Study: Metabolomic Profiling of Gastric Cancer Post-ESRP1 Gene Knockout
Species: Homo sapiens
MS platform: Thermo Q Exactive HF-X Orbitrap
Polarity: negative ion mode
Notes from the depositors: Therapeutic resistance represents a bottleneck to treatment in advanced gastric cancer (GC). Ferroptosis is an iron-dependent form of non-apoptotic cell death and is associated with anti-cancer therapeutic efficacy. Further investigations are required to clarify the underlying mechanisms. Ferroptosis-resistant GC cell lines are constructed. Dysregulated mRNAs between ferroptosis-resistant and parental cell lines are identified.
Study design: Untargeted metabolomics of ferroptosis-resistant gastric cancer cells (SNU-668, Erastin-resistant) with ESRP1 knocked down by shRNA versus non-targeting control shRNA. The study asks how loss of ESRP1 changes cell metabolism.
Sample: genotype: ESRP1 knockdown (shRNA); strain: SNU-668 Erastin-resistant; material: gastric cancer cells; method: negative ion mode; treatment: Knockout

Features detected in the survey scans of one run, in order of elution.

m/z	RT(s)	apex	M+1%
229.144	359	7.3e5	-
327.163	359	4.7e5	-
1019.298	359	3.9e5	65
314.794	359	3.5e5	-
108.901	359	3.4e6	-
431.171	359	6.9e5	-
304.765	359	4.6e5	-
316.791	359	2.9e5	-
208.786	360	6.4e5	41
182.920	360	3.6e5	-
241.144	360	3.5e5	-
195.799	360	3.2e5	-
206.789	360	1.3e6	-
162.799	360	9.4e5	-
185.081	360	8.1e5	-
182.885	360	6.4e5	-
221.851	360	5.6e5	-
363.100	360	5.6e5	-
193.086	360	5.3e5	-
212.943	360	4.1e5	-
325.201	360	4.1e5	-
361.103	361	1.5e6	-
374.245	361	1.4e6	-
410.221	361	1.0e6	-
161.875	361	5.5e5	-
163.956	361	5.4e5	-
89.008	361	3.3e5	-
371.152	361	2.8e5	-
339.163	361	3.1e6	18
173.118	361	7.4e5	-
244.137	361	6.1e5	-
201.796	361	2.9e5	-
297.116	362	1.7e6	-
128.877	362	3.5e5	-
243.160	362	3.5e5	-
402.688	362	3.3e5	-
341.179	362	1.7e6	24
355.158	362	9.6e5	-
352.189	362	7.1e5	-
574.038	362	5.5e5	-
351.217	362	4.2e5	-
320.739	362	4.1e5	-
172.867	363	6.1e5	-
285.207	363	3.8e5	-
333.207	363	3.7e5	-
288.769	363	3.4e5	-
377.233	363	3.2e5	-
342.680	363	3.1e5	-
348.230	363	3.0e5	-
340.683	363	2.9e5	-
209.894	363	1.8e6	-
170.870	363	1.1e6	-
195.821	363	2.9e5	-
293.176	363	7.5e5	-
369.173	364	1.3e6	22
213.950	364	5.7e5	-
159.844	364	4.9e5	-
227.201	364	3.2e5	-
355.194	364	2.3e6	20
187.133	364	6.6e5	-
587.177	364	4.4e5	-
257.176	364	3.6e5	-
457.310	365	3.7e6	28
269.131	365	3.3e6	18
311.132	365	1.6e6	-
485.237	365	1.2e6	43
410.298	365	1.1e6	-
446.275	365	8.6e5	-
191.854	365	8.1e5	-
474.300	365	8.0e5	-
823.617	365	7.2e5	-
479.292	365	6.8e5	-
585.180	365	6.4e5	-
543.195	365	6.0e5	-
92.944	365	5.7e5	-
545.193	365	5.3e5	-
845.599	365	5.1e5	-
496.282	365	5.0e5	-
505.226	365	4.8e5	-
603.152	365	4.7e5	-
275.135	365	4.4e5	-
507.223	365	4.4e5	-
601.153	365	4.1e5	-
211.133	365	4.1e5	-
661.109	365	4.0e5	-
160.850	365	3.7e5	-
521.213	365	3.4e5	-
527.222	365	1.6e6	34
315.254	365	6.5e5	-
371.189	365	6.4e5	-
253.217	365	5.8e5	-
185.865	365	5.2e5	-
212.954	365	5.1e5	-
311.222	365	4.7e5	-
554.240	365	3.2e5	-
201.925	365	3.2e5	-
643.138	365	3.1e5	-
573.180	365	7.8e5	38
505.242	365	4.0e5	-
249.149	365	3.0e5	-
297.243	365	2.8e5	-
357.174	366	4.0e5	-
222.829	367	4.5e5	-
516.272	367	3.1e5	-
325.147	367	1.5e6	-
125.872	367	5.5e5	-
223.848	367	4.9e5	-
788.499	367	4.2e5	-
255.233	368	3.4e6	17
317.212	368	4.5e5	-
324.762	368	4.4e5	-
251.838	368	2.8e5	-
94.907	368	2.8e5	-
176.836	368	2.2e6	-
135.894	368	1.5e6	-
154.880	368	9.4e5	-
437.322	368	4.5e5	-
473.298	368	3.7e5	-
281.248	369	1.9e6	19
380.220	369	1.1e6	-
277.144	369	9.3e5	-
269.212	369	5.9e5	-
460.319	369	4.9e5	-
716.522	369	4.9e5	-
344.730	369	4.7e5	-
332.236	369	4.7e5	-
127.869	369	4.1e5	-
518.277	369	3.4e5	-
498.262	369	3.1e6	28
203.844	369	1.0e6	-
122.893	369	1.0e6	-
177.844	369	1.0e6	-
313.238	369	9.4e5	-
215.868	369	8.0e5	-
163.846	369	6.0e5	-
233.154	369	5.9e5	-
576.285	369	4.6e5	-
556.220	369	4.3e5	-
400.691	369	4.0e5	-
120.927	369	3.6e5	-
178.833	369	3.5e5	-
526.292	369	3.1e5	-
301.217	369	3.0e5	-
188.861	369	2.8e5	-
386.164	370	9.6e5	24
199.855	370	8.0e5	-
160.915	370	3.1e5	-
762.484	370	3.0e5	-
343.227	370	9.6e5	-
215.165	370	9.4e5	-
173.842	370	9.2e5	-
212.839	370	7.8e5	-
742.538	370	7.1e5	-
342.733	370	6.6e5	-
224.826	370	4.8e5	-
408.221	370	4.5e5	-
341.142	370	3.1e5	-
309.153	370	3.0e5	-
295.227	371	1.1e6	-
199.754	371	7.4e5	-
883.533	371	4.7e5	-
214.879	371	4.5e5	-
717.526	371	3.0e5	-
458.650	371	3.0e5	-
140.872	371	2.9e5	-
444.673	371	2.8e5	-
203.798	371	1.5e6	-
400.179	371	1.4e6	-
221.154	371	9.8e5	-
199.751	371	8.2e5	-
175.839	371	7.7e5	-
243.755	371	6.7e5	-
92.943	371	4.4e5	-
327.232	371	4.2e5	-
384.718	371	3.8e5	-
402.688	371	3.7e5	-
346.727	371	3.2e5	-
398.265	372	1.1e6	32
582.236	372	7.7e5	-
199.859	372	7.1e5	-
568.267	372	6.1e5	-
118.926	372	4.2e5	-
602.301	372	4.1e5	-
386.715	372	3.6e5	-
302.746	372	3.3e5	-
177.836	372	3.0e5	-
197.860	372	1.7e6	-
461.278	372	1.6e6	19
319.227	372	8.8e5	-
345.243	372	8.7e5	30
494.252	372	8.4e5	-
217.865	372	5.6e5	-
666.059	372	5.4e5	-
146.931	372	5.0e5	-
424.246	372	4.0e5	-
124.890	372	4.0e5	-
416.174	372	3.7e5	-
283.264	372	3.3e5	-
389.200	372	3.2e5	-
159.859	373	1.2e6	-
197.796	373	1.1e6	-
253.217	373	1.1e6	-
569.272	373	9.8e5	48
195.800	373	8.4e5	-
512.298	373	6.8e5	-
585.255	373	5.9e5	-
401.183	373	3.2e5	-
333.220	373	2.8e5	-
619.288	373	2.7e6	28
555.272	373	2.2e6	35
309.174	373	1.0e6	-
558.236	373	9.8e5	33
303.233	373	9.4e5	-
588.330	373	5.9e5	-
508.220	373	5.6e5	-
286.184	373	4.6e5	-
468.272	373	3.7e5	-
544.267	373	3.4e5	-
535.240	373	3.2e5	-
218.965	373	3.1e5	-
789.503	373	2.9e5	-
297.243	373	1.9e6	34
530.281	373	1.4e6	-
578.301	373	9.6e5	39
814.515	373	8.9e5	63
528.308	373	7.7e5	-
323.168	373	5.6e5	-
584.252	373	4.2e5	-
520.267	373	4.0e5	-
197.822	373	4.0e5	-
586.245	373	3.8e5	-
260.767	373	3.8e5	-
321.243	373	3.6e5	-
164.897	373	3.5e5	-
199.796	373	3.2e5	-
303.095	373	3.1e5	-
379.156	373	3.0e5	-
538.314	374	2.5e6	29
327.163	374	2.3e6	22
476.277	374	2.1e6	31
197.757	374	1.7e6	-
554.301	374	1.7e6	-
555.304	374	1.3e6	-
481.256	374	1.1e6	27
564.330	374	1.1e6	47
216.933	374	6.2e5	-
353.200	374	5.1e5	-
321.814	374	4.8e5	-
357.174	374	4.8e5	-
170.847	374	4.4e5	-
297.817	374	4.3e5	-
421.226	374	3.5e5	-
322.838	374	3.2e5	-
81.977	374	3.1e5	-
132.899	374	2.3e6	-
130.991	374	1.3e6	-
408.251	374	9.6e5	-
396.146	374	8.3e5	-
371.123	374	7.1e5	-
360.221	374	6.4e5	-
279.233	374	5.6e5	-
556.299	374	5.1e5	-
161.849	374	4.7e5	-
369.752	374	4.5e5	-
743.542	374	4.4e5	-
320.841	374	3.4e5	-
397.226	374	3.3e5	-
534.235	374	2.8e5	-
369.127	375	1.4e6	-
504.309	375	1.3e6	-
243.953	375	7.3e5	-
595.288	375	5.1e5	-
410.237	375	4.8e5	-
202.802	375	4.7e5	-
460.647	375	4.2e5	-
208.836	375	3.8e5	-
283.191	375	3.4e5	-
353.778	375	3.4e5	-
253.835	375	3.4e5	-
262.764	375	3.3e5	-
162.912	375	3.1e5	-
502.293	375	1.8e6	24
197.797	375	1.1e6	-
239.760	375	6.5e5	-
195.821	375	5.2e5	-
750.544	375	3.1e5	-
336.815	375	3.1e5	-
507.272	376	8.4e5	-
464.277	376	7.3e5	39
195.800	376	7.1e5	-
546.282	376	6.8e5	-
386.237	376	5.7e5	-
581.319	376	4.7e5	-
443.301	376	4.2e5	-
228.813	376	3.8e5	-
80.961	376	3.4e5	-
104.953	376	2.4e6	-
243.196	376	2.0e6	-
434.267	376	9.2e5	38
621.304	376	8.8e5	35
338.270	376	6.6e5	-
441.101	376	3.9e5	-
404.247	376	3.8e5	-
371.749	376	3.3e5	-
355.775	376	2.8e5	-
463.293	377	3.3e6	27
299.259	377	1.7e6	13
374.246	377	1.1e6	-
183.012	377	6.2e5	-
371.189	377	4.9e5	-
542.301	377	4.8e5	-
580.317	377	4.1e5	-
401.265	377	3.9e5	-
221.888	377	1.8e6	-
293.179	377	1.7e6	-
337.184	377	7.2e5	-
211.830	377	6.2e5	-
850.559	377	6.1e5	64
319.817	377	4.7e5	-
399.116	377	3.9e5	-
193.879	377	3.3e5	-
492.309	377	3.0e5	-
144.066	377	2.9e5	-
383.142	378	3.4e6	21
269.212	378	2.3e6	18
709.504	378	1.8e6	34
410.161	378	1.4e6	26
422.267	378	1.4e6	23
840.531	378	1.0e6	62
659.513	378	8.6e5	55
460.283	378	6.8e5	-
297.207	378	5.9e5	-
179.891	378	5.7e5	-
182.988	378	5.3e5	-
447.298	378	2.8e5	-
219.891	378	2.2e6	-
510.236	378	9.3e5	-
255.233	378	7.8e5	-
824.544	378	7.4e5	-
287.223	378	7.2e5	-
146.958	378	2.9e5	-
338.812	378	2.8e5	-
536.251	379	2.0e6	40
719.534	379	1.0e6	51
465.309	379	7.7e5	-
563.270	379	6.1e5	-
393.171	379	5.6e5	-
356.226	379	4.5e5	-
251.838	379	3.5e5	-
101.023	379	3.0e5	-
181.837	379	3.7e6	-
179.840	379	3.6e6	-
522.283	379	2.2e6	31
169.863	379	1.6e6	-
301.217	379	1.0e6	-
197.818	379	9.6e5	-
735.520	379	7.5e5	-
160.935	379	5.9e5	-
337.205	379	4.4e5	-
200.858	379	3.0e5	-
774.528	380	3.6e6	41
295.227	380	1.7e6	-
714.507	380	1.7e6	46
281.248	380	1.4e6	18
177.949	380	1.1e6	-
736.524	380	7.3e5	58
745.549	380	5.2e5	41
153.832	380	4.5e5	-
293.188	380	3.9e5	-
496.267	380	3.9e5	-
311.974	380	3.4e5	-
201.807	380	3.1e5	-
138.889	380	1.1e6	-
130.086	380	1.0e6	-
342.264	380	6.9e5	-
822.457	380	5.4e5	62
407.187	380	5.4e5	-
413.132	380	3.7e5	-
303.145	380	3.3e5	-
257.819	380	3.3e5	-
738.484	381	2.1e6	48
283.228	381	1.4e6	-
748.512	381	1.4e6	57
424.177	381	9.5e5	-
136.862	381	8.1e5	-
173.925	381	4.4e5	-
153.902	381	3.4e5	-
375.225	381	3.1e5	-
78.958	381	2.8e5	-
494.241	381	3.3e6	29
363.209	381	3.0e6	27
151.873	381	1.9e6	-
571.288	381	1.8e6	34
488.074	381	1.3e6	-
490.070	381	1.1e6	-
483.272	381	9.0e5	-
549.313	381	8.8e5	-
487.366	381	7.4e5	-
597.303	382	3.4e6	24
397.158	382	2.1e6	26
